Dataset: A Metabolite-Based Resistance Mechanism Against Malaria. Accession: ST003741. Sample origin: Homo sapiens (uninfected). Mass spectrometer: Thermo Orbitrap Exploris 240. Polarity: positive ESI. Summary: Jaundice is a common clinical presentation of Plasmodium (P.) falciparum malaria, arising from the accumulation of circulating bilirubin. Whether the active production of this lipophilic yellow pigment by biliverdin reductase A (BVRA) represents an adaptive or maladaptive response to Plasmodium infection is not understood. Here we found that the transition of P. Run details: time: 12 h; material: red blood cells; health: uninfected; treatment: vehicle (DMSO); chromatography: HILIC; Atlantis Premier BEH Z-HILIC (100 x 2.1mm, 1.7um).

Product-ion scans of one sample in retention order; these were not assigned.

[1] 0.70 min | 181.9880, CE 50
153.4124   100
50.3271   99
53.9090   88

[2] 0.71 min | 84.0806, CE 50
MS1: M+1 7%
42.0337   100

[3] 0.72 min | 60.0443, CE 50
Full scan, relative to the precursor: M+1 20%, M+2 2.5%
60.0443   100
43.0178   37

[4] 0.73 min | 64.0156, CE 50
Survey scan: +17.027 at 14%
61.3656   100
54.1208   96
44.9927   94
53.5578   87
47.3841   86

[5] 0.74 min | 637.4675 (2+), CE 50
133.0860   100
803.3449   57
142.4699   48
294.0849   38

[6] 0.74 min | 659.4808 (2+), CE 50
228.4277   100
582.6564   75
218.5343   67

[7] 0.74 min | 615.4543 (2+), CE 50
133.0863   100
292.5232   37

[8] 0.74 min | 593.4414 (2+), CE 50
133.0856   100
920.2741   80
321.8113   74
177.1116   62
157.2005   62
201.0258   59
535.9362   57
272.2293   57
248.4757   54

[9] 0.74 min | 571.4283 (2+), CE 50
228.4304   100
123.8057   93
133.0866   82
527.3881   80
384.3864   70
1106.6030   65
243.2571   63

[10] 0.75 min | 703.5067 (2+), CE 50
177.1115   100
815.6088   90
800.2236   90
207.7098   81
286.0101   73

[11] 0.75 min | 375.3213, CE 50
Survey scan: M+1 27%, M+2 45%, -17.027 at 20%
343.1664   100
255.1131   82
50.0991   66
57.2062   65
176.9764   64
122.7171   60
62.1539   59
83.4318   58

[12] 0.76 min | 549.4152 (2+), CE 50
133.0862   100
148.1207   91
539.9515   86
464.2813   85
641.2807   84
567.1701   83
1002.5539   81
611.6700   80

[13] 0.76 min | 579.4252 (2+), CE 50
525.2219   100
133.0857   98
473.4751   87
177.1127   84
807.0230   80
308.3737   80
696.5276   77
1105.4811   75
122.6617   68

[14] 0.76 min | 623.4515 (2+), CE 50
133.0852   100
915.8761   92
295.1726   82
192.1615   79

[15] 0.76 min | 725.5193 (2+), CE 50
1399.6224   100
254.3127   77
419.5146   76

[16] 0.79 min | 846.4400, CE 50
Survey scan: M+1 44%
119.0855   100
135.0810   30
107.0858   29
91.0541   16

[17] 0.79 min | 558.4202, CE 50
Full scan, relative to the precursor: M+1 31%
59.0491   100
418.1852   17
70.9812   14
135.7303   13
60.7010   13

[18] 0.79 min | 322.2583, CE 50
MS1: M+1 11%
73.7253   100
190.6048   97
50.3385   95
114.2894   92
94.3904   90
95.3273   83

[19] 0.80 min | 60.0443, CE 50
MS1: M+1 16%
60.0443   100
43.0178   37

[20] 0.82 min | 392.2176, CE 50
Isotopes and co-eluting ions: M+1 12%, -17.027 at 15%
64.3617   100
124.0152   86
55.9829   82
53.7159   82
54.1181   82
51.2248   79
57.0962   76

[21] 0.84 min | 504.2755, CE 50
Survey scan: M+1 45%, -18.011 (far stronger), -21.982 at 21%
119.0855   100
271.8916   15
328.1898   13
295.1104   13

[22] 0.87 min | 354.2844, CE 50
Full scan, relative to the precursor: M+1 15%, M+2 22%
59.0490   100
98.9283   90
228.7893   82
243.8119   82

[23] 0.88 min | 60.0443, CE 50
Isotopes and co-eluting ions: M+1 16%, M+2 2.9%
60.0444   100
43.0178   37
42.0338   2

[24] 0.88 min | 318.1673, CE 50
256.2628   100
212.2375   48
57.0698   45
69.0334   45
62.9998   42
279.9639   35
237.8206   34
86.1011   34
178.0090   33

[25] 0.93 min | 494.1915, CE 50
344.3173   100
86.0963   86
184.0733   81
162.0547   68
227.1172   55
104.1071   46
166.0504   45
70.0651   45
287.1406   43
239.2814   40
283.2605   39

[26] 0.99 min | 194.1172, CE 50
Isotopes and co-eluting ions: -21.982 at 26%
135.0439   100
194.1174   58
58.0652   32
107.0493   20
91.9364   5
148.1135   5
182.0824   5

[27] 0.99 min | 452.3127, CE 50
74.9293   100
89.0603   94
151.8559   93
182.7991   87

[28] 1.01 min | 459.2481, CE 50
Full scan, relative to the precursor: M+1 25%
291.7503   100
70.0648   98
114.6922   97
64.2245   88

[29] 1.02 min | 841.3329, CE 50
767.4473   100
654.3609   85
553.3092   41
656.3716   38
772.4122   29
768.4344   29
749.4406   27
681.3866   23

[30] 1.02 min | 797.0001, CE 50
654.3612   100
767.4463   70
524.2297   54
672.4043   49
546.2520   44

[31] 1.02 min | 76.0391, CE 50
76.0394   100

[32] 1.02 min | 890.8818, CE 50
767.4470   100
654.3578   90
866.5068   56
527.8026   47
860.4574   44
528.2479   41
524.2565   39
827.8028   37
772.4352   36
553.3090   35
508.3985   35

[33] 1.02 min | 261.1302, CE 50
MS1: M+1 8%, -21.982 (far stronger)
130.0647   100
243.1016   90
127.3076   86
102.5523   75

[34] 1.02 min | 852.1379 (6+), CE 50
3521.9753   100
1637.7173   100
2382.9124   99
3113.7688   99
644.2076   97
4729.2593   96
927.7097   92
1438.0443   91
2152.6177   89
1169.4465   89
3054.1472   86
3912.7393   85
4286.2319   84
361.7670   84
582.4231   83
1604.7046   82
518.5049   82
1448.6686   79

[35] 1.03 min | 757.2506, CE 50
749.6439   100

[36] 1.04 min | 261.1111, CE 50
228.4386   100

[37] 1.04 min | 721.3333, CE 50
110.0715   100
84.0807   87
86.0961   71
157.1337   40
542.6485   37
357.7260   35
140.8370   33

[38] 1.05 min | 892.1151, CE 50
110.0716   100
643.9642   64
578.8622   64
103.0298   49

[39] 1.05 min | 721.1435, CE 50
84.0810   100
487.7439   73
551.5472   73
222.1345   67
436.9573   60

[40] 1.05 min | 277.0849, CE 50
57.2701   100
59.2218   95
72.2843   92

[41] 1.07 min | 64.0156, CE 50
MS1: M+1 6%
42.4281   100
57.4143   99

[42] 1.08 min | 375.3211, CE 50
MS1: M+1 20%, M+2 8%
83.1023   100
158.6550   92
131.5839   89
253.2395   87
82.6695   85
55.4353   83
55.4795   74

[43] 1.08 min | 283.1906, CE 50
89.0600   100
101.9794   32
71.0100   29
272.0886   28

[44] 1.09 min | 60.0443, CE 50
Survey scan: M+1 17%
60.0444   100
43.0178   36
42.0338   2

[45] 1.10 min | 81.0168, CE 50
81.0169   100
65.9934   25
63.0063   9
54.0336   4

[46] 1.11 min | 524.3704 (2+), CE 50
184.0739   100
125.0005   27
421.5327   21
862.9767   20
931.5015   20

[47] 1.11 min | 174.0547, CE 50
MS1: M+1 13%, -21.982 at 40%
174.0545   100
159.9685   57

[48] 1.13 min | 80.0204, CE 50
63.9978   100
62.0141   91
80.0205   87
64.9973   57
65.0011   38
62.0104   30

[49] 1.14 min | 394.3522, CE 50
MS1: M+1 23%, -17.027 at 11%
394.3465   100
139.1933   63
134.0968   62
389.5397   55
258.1580   54

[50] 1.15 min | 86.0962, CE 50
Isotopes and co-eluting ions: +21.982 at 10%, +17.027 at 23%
86.0965   100
49.6362   27

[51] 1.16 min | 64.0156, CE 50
54.1098   100
60.5936   97
60.5740   93
40.9911   89

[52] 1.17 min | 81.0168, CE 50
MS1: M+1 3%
81.0169   100
65.9936   18
63.0064   12
42.0337   4
64.0141   3

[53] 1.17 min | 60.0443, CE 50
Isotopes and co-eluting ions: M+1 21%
60.0443   100
43.0178   35
42.0337   2

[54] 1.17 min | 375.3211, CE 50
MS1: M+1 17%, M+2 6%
225.3345   100
191.3222   86
55.6891   83
77.4535   80
59.7853   78
102.5943   78
69.4321   74
347.0581   72
256.5118   68

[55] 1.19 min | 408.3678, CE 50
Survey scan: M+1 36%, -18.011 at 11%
86.4774   100
64.8616   99
222.9483   99
69.6192   93
63.8284   89
54.3398   89
56.9852   85

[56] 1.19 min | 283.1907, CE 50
89.0597   100
199.0793   41
70.7126   40
64.8298   39
64.4102   38

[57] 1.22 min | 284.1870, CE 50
62.8997   100
227.4118   97
211.2972   91

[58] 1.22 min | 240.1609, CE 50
89.0591   100
167.4233   95
70.3861   88
89.3694   86
122.0446   79
147.6555   79
166.6782   79

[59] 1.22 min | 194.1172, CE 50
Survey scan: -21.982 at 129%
135.0438   100
194.1179   57
107.0491   21
51.5904   20
43.7577   19
91.3351   18

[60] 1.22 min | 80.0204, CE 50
80.0203   100
63.9978   48
64.9974   48
65.0012   45
62.0141   45
62.0103   18
42.0338   15
63.0216   12

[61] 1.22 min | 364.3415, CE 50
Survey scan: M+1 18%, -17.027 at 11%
197.8834   100
248.8272   94
101.9347   92
53.9753   89
239.0056   87
70.9760   84

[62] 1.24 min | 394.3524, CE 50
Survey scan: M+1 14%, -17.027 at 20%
89.0600   100
338.2431   67
55.0265   63

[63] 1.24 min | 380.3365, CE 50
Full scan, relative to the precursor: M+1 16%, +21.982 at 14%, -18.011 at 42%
55.3338   100
101.0398   93
140.5311   90
225.1618   88
109.6875   84
228.3330   82
51.1941   81
330.2419   80
141.7950   80

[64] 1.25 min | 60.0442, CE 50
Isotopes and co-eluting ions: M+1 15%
60.0443   100
43.0178   37

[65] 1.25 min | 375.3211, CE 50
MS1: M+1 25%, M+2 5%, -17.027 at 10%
65.1120   100
67.2768   99
54.1158   98
146.0123   89
93.6482   84
71.0244   79
77.5896   77

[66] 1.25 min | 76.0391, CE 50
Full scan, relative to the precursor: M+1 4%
76.0395   100
57.7971   34

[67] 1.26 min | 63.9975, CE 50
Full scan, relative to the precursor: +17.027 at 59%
45.3323   100

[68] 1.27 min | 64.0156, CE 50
44.9363   100

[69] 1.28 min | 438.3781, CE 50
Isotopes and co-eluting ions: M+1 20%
89.0597   100
239.1497   59
134.8358   52
363.7129   47

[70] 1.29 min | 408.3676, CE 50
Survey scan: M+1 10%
257.8156   100
79.2401   93
261.8412   87
117.0153   84
109.2957   81

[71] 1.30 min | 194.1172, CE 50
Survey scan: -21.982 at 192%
135.0445   100
194.1171   98
56.8466   55
79.8108   49
56.8430   48
54.6822   46
48.2124   46
74.9440   44
49.1109   44
64.1899   44
70.7483   41

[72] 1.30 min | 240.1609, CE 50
195.0098   100
78.6173   94
169.7922   92
120.2483   91
145.9640   84

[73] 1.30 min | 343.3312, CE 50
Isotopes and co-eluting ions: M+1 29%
84.4833   100
64.7310   90
60.7131   85
88.6486   84

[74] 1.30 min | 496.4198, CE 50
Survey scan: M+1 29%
89.0599   100
184.0727   91
342.5894   79
64.5827   71
241.6079   62
159.5129   62
57.4470   61
69.6402   60
215.3837   60
98.6448   59
